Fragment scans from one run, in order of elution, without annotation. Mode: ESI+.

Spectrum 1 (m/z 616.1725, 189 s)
616.177 100
599.519 9
581.506 4
557.164 10
498.142 3
466.401 14
466.313 2
449.383 17
431.355 2
424.241 2
406.229 4
360.246 2
342.239 2
341.230 2
318.269 3
317.267 4
300.261 4
299.259 8
282.249 2
281.246 4
246.228 2
239.149 2

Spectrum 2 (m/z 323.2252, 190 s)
323.226 100
302.336 2
302.303 35
279.265 9
267.207 4
219.099 8
197.127 10
175.067 3
121.103 1
110.977 8
86.975 5
84.957 4
84.079 4
72.959 2
56.966 16

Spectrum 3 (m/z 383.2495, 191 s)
383.254 56
362.322 5
359.246 51
351.306 7
345.300 42
341.235 79
327.289 100
323.225 19
271.262 4
253.252 19

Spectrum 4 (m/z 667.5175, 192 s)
667.516 100
654.326 8
637.302 48
607.497 22
599.463 21
581.242 23
525.177 5
383.246 4
359.247 11
345.231 7
341.236 15
327.221 12
323.227 4
309.213 4

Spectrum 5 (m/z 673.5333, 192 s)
673.534 52
667.518 51
637.308 9
607.499 9
389.262 6
367.281 17
359.245 8
345.231 11
341.235 9
329.242 100
327.220 11

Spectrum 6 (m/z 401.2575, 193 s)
383.339 4
369.288 7
341.239 4
312.296 29
311.295 100

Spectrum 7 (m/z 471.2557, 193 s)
471.256 100
454.409 4
439.317 70
439.198 6
413.265 27
374.219 7
356.208 4

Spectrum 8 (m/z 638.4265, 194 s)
638.424 17
619.490 100
619.332 25
339.249 14
59.062 7

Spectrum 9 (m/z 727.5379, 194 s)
727.538 10
719.558 63
667.517 100
607.494 6
443.268 18
345.231 5
341.236 4
327.221 6

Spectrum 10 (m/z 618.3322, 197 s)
618.328 100
602.481 1
602.355 14

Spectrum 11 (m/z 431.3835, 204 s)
431.385 13
413.323 4
413.265 100
391.282 6
301.143 10

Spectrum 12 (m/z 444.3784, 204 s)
444.379 28
436.341 100
427.304 7
413.265 19
401.334 11
391.282 67
315.183 15
279.158 11
167.036 7
149.024 48
59.063 29

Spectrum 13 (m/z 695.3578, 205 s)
695.359 86
654.337 5
637.313 100
581.276 13
353.187 5
59.062 8

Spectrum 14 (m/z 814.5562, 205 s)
814.555 31
796.547 10
778.529 5
695.363 100
637.319 40
184.073 6

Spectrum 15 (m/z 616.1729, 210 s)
616.175 100
582.487 6
582.268 14
565.247 97
557.163 9
509.180 21
453.119 7
397.057 4
279.113 7
223.052 8

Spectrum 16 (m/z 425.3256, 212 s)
425.321 100
408.311 5
403.362 21
403.224 2
403.209 9
385.331 9
313.199 8
249.971 6
109.100 1
59.066 5

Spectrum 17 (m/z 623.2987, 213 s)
623.300 31
599.464 100
599.395 7
321.237 8
59.061 4

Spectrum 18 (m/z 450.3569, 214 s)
433.360 9
415.355 10
391.280 10
324.236 63
280.236 5
149.024 6
146.067 5
60.084 13
60.065 10
59.062 100

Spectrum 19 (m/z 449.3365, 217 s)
449.335 23
413.265 100
301.139 6
59.062 47

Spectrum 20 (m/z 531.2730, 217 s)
531.273 100
478.390 51
478.361 9
478.201 2
411.186 14
397.197 12
307.114 5
263.129 6
243.102 8
235.150 5
133.065 19
119.085 59

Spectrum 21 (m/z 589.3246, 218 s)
589.328 100
572.432 3
571.377 2
531.417 6
531.389 2
531.335 3
531.304 4
531.274 41
529.234 4
478.395 3
478.381 7
478.349 3
478.204 2
411.278 5
397.204 4
307.117 2
59.061 23

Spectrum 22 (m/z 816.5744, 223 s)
816.572 100
799.340 1
798.562 18
781.319 1
665.261 4
490.388 1
184.073 16
133.064 1

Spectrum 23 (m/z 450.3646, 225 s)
433.390 28
415.359 5
415.335 6
397.310 17
397.273 17
391.286 8
381.298 35
347.315 64
279.159 10
151.097 18
60.083 18
60.066 9
59.062 100

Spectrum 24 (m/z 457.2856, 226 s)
457.286 85
416.270 6
415.300 14
415.280 6
401.226 36
397.291 17
375.182 11
359.246 29
345.160 14
323.223 5
312.362 14
312.325 100
289.094 12
256.263 44

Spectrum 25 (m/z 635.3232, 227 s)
635.324 100
600.438 2
579.260 22
576.494 10
576.444 2
576.332 2
559.473 16
541.461 2
531.274 2
523.444 1
523.198 15
478.386 4
467.139 8
411.071 1
361.098 3
297.125 2
279.232 6
279.114 2
271.207 3
241.196 2
219.174 5
163.111 3

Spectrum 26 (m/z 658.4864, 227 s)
658.489 100
656.385 2
641.441 2
635.331 6
617.186 2
616.439 2
616.175 3
598.421 5
597.422 2
579.261 3
459.258 8
229.120 2
177.091 34
133.064 3

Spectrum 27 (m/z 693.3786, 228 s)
693.378 100
658.487 49
658.360 2
658.311 37
657.312 7
657.289 3
633.304 2
598.420 2
459.255 2
177.090 8
59.063 6

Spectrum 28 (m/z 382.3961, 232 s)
365.349 5
347.242 4
337.332 10
336.326 100
319.300 75
301.290 24
263.240 5
226.217 5
219.211 5

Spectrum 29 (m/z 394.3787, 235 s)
394.381 28
381.385 32
381.310 5
381.295 17
377.323 5
358.311 14
336.327 4
195.122 10
152.032 5
151.028 16
150.026 12
149.023 8
59.062 100

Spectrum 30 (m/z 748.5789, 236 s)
748.580 19
614.463 36
614.417 6
564.442 7
413.265 100
358.306 13
177.090 12

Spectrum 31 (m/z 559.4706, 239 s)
559.468 100
557.629 1
541.464 8
523.453 1
429.372 5
429.319 2
429.285 1
429.238 22
429.087 1
425.292 1
383.328 1
375.326 2
359.016 2
305.250 1
203.180 1
147.115 1

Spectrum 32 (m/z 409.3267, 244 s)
409.331 18
392.288 57
340.213 8
280.163 10
279.159 4
168.037 8
167.033 16
150.026 51
149.023 100

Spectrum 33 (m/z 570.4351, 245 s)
570.435 100
553.484 7
535.474 8
517.464 6
507.479 3
489.468 8
439.342 3
415.270 5
371.205 11
177.091 65
133.065 6

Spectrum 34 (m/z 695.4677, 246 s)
695.472 68
678.448 34
622.390 6
580.540 31
570.440 100
570.383 11
570.332 4
553.480 6
535.470 13
517.461 14
499.451 4
489.464 12
489.181 5
460.286 7
371.208 9
242.115 9
219.174 97
177.090 27

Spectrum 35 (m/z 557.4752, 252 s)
540.422 22
540.291 24
539.472 16
522.309 11
521.448 13
495.371 10
483.438 44
437.434 100
437.250 10
427.260 12
419.418 53
413.273 21
413.259 17
390.943 9
372.231 49
371.244 13
371.223 43
255.232 19
177.112 16
134.092 14
133.085 34
59.060 9

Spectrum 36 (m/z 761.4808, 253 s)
761.481 100
744.458 8
219.174 82
179.106 4

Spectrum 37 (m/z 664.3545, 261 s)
664.352 40
636.319 8
619.292 100
589.285 14
563.233 5

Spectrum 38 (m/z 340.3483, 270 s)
340.349 79
338.341 100
323.321 8
321.315 22
305.311 6
303.305 20
282.278 4

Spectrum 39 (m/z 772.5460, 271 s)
772.547 100
697.658 2
360.323 44
184.073 13

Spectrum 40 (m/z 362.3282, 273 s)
362.330 47
344.350 100
339.344 20
327.081 7
322.320 6

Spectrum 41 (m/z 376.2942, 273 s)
376.296 35
362.329 73
344.351 100
339.348 16
327.078 6

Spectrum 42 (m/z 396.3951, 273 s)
396.395 21
383.398 27
383.331 33
338.342 24
321.313 4
59.063 100

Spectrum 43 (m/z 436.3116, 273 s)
436.309 100
412.306 3
396.391 7
396.255 3
394.298 27
392.307 1
392.287 1
391.283 22
390.055 2
383.400 8
383.332 8
376.291 4
374.263 2
338.343 10
321.315 2
279.159 5
261.146 1
167.033 8
149.023 32

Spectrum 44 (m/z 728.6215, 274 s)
681.687 16
391.284 99
344.350 100
279.159 14
167.034 12
149.023 37

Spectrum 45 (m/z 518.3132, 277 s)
518.313 100
476.301 5
473.315 12
458.287 4
417.256 5
417.158 7
361.192 7
360.324 90
198.989 13
180.978 4

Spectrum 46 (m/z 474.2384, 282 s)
418.164 100
417.159 24
362.100 7
361.097 4
165.031 7
147.020 8

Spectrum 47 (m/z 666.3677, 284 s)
666.368 95
643.291 10
621.311 100
565.249 8
509.186 10

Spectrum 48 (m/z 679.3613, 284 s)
679.365 100
666.366 6
621.311 16
565.249 2
509.186 3
453.123 1
433.152 1
59.063 11

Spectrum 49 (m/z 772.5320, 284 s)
708.414 100
184.073 21

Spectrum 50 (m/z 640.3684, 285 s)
623.314 100
622.314 8
567.253 27
566.250 8
511.191 26
510.188 15
455.129 6
454.126 5

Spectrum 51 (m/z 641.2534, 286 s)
624.319 100
623.314 15
568.257 11
567.252 7
512.194 11
511.190 15
510.187 6
455.127 5

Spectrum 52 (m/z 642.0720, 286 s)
625.321 64
624.317 100
623.314 7
569.258 7
568.256 21
567.254 7
513.195 6
512.193 32
511.190 22
510.187 6
456.131 7
455.128 9

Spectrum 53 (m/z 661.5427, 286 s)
659.266 30
625.324 5
184.073 100

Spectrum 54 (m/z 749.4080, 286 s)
749.407 12
722.425 99
661.528 4
621.308 100
565.247 4
509.188 9
129.102 16

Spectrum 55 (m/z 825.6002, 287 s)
807.571 40
798.562 90
780.552 100
184.073 49

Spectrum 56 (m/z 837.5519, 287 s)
837.549 51
825.653 8
825.581 76
807.573 100
798.559 58
780.549 67
765.358 5
739.285 4
723.310 6
622.307 4
185.076 8
184.073 39

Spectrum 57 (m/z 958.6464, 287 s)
958.646 52
837.542 11
825.574 5
807.571 6
780.556 4
621.309 100
565.247 10
509.185 7

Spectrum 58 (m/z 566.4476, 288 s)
566.454 100
510.188 34
509.183 5
454.125 8
453.123 3
398.062 2
336.178 2
335.177 1
280.117 3
279.113 3
272.208 2
224.054 3
223.051 5
184.073 3
104.107 4

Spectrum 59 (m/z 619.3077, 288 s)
566.453 100
566.250 50
510.187 30
509.183 6
454.124 13
224.055 4
223.051 4

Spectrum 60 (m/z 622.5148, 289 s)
566.251 71
565.247 10
510.189 100
509.186 32
454.127 25
453.123 14
434.157 5
336.181 14
335.177 10
280.118 10
279.115 13
272.209 9
271.206 7
224.055 8
223.052 16
215.142 4

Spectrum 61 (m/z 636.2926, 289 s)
622.313 100
621.312 8
619.292 22
566.247 21
565.246 7
510.188 89
509.184 32
454.125 42
453.122 24
434.155 13
433.151 9
398.062 10
397.061 8
335.178 5
280.117 15
279.115 17
272.209 9
271.205 6
241.063 6
224.055 18
223.052 33
215.143 5

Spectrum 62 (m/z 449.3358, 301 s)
449.339 68
445.369 25
417.371 6
385.345 5
59.063 100

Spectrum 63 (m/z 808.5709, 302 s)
808.583 100
791.529 2
790.573 31
773.513 3
749.504 4
615.422 41
184.073 18

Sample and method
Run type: pooled QC
Dataset: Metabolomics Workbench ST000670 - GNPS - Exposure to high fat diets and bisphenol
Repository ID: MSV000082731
